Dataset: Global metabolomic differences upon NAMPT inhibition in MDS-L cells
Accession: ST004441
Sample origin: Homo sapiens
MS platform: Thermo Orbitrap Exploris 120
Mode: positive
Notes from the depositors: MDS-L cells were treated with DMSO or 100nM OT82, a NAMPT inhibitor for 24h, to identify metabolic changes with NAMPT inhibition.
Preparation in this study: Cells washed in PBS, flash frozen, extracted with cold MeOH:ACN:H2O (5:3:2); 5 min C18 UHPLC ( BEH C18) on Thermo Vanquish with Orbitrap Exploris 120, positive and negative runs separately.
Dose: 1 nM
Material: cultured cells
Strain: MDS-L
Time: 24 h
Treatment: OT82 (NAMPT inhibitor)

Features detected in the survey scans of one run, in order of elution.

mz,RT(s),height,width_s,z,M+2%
742.574,126,7.3e4,3,-,-
763.604,126,7.0e4,11,-,-
756.553,126,6.8e4,9,-,-
349.199,126,6.3e4,3,-,-
822.524,126,6.1e4,3,-,-
112.112,126,6.1e4,6,-,-
771.574,126,5.5e4,2,-,-
367.210,126,4.2e4,3,-,-
225.185,126,4.1e4,2,-,-
696.497,126,3.9e4,2,-,-
295.227,126,3.4e5,2,-,-
313.238,126,1.7e5,2,-,-
301.076,126,1.6e5,2,-,-
766.575,126,1.5e5,12,1,-
263.162,126,1.3e5,8,-,-
112.520,126,1.0e5,2,-,-
850.555,126,8.3e4,7,-,-
353.801,126,8.1e4,9,-,-
213.601,126,7.8e4,1,-,-
259.283,126,7.6e4,2,-,-
151.075,126,6.2e4,2,-,-
299.306,126,5.7e4,1,-,-
790.574,126,5.6e4,2,-,-
389.727,126,5.5e4,4,-,-
184.001,126,5.2e4,4,-,-
172.006,126,3.0e4,1,-,-
279.093,127,4.3e5,2,1,-
724.528,127,2.3e5,19,-,-
348.326,127,1.6e5,2,-,-
780.552,127,1.6e5,10,-,-
185.154,127,1.4e5,2,-,-
327.214,127,1.3e5,6,-,-
751.547,127,9.0e4,11,-,-
80.948,127,8.0e4,4,-,-
752.559,127,7.5e4,12,-,-
105.520,127,5.8e4,1,-,-
167.143,127,5.3e4,4,-,-
328.248,127,5.0e4,3,-,-
267.195,127,4.8e4,4,-,-
215.164,127,4.5e4,3,-,-
207.136,127,4.4e4,1,-,-
773.589,127,4.0e4,4,-,-
130.533,127,3.5e5,23,-,-
192.138,127,1.6e5,2,-,-
375.212,127,7.9e4,2,-,-
131.035,127,6.3e4,2,-,-
362.853,127,5.1e4,2,-,-
82.048,127,4.6e4,5,-,-
224.989,127,4.4e4,5,-,-
130.050,127,4.0e4,3,-,-
164.930,127,3.9e4,2,-,-
793.594,127,3.3e4,3,-,-
272.258,127,1.5e5,2,-,-
69.045,127,8.1e4,3,-,-
294.240,127,6.7e4,2,-,-
283.191,127,5.9e4,3,-,-
307.188,127,5.1e4,2,-,-
449.294,127,4.1e4,2,-,-
84.044,127,3.8e4,2,-,-
98.984,127,3.7e4,3,-,-
754.536,127,2.7e5,10,-,-
493.241,127,1.2e5,2,-,-
528.411,127,5.6e4,3,-,-
748.528,127,5.4e4,3,-,-
484.385,127,5.3e4,3,-,-
508.857,127,4.7e4,3,-,-
595.014,127,4.6e4,1,-,-
241.180,127,4.3e4,4,-,-
321.204,127,3.9e4,3,-,-
168.919,127,3.6e4,3,-,-
572.437,127,3.3e4,3,-,-
446.311,128,1.4e5,2,-,-
418.280,128,1.4e5,2,-,-
274.201,128,9.9e4,2,-,-
297.133,128,9.8e4,4,-,-
439.209,128,9.3e4,2,-,-
383.243,128,7.7e4,2,-,-
302.233,128,6.2e4,2,-,-
610.185,128,5.9e4,8,1,-
431.206,128,5.2e4,4,-,-
432.764,128,5.1e4,2,-,-
558.422,128,4.5e4,1,-,-
381.225,128,4.4e4,2,-,-
445.314,128,4.2e4,3,-,-
255.232,128,3.8e4,3,-,-
321.240,128,3.5e4,2,-,-
563.377,128,3.5e4,1,-,-
173.078,128,3.0e4,2,-,-
216.923,128,2.7e5,9,-,-
225.149,128,1.5e5,2,-,-
311.185,128,9.0e4,2,-,-
100.112,128,8.6e4,14,-,-
440.869,128,8.3e4,8,-,-
424.342,128,6.9e4,2,-,-
225.196,128,5.7e4,2,-,-
356.280,128,3.2e4,2,-,-
113.071,128,5.0e5,2,-,-
239.162,128,4.7e5,1,-,-
124.087,128,3.8e5,3,-,-
299.183,128,3.1e5,4,-,-
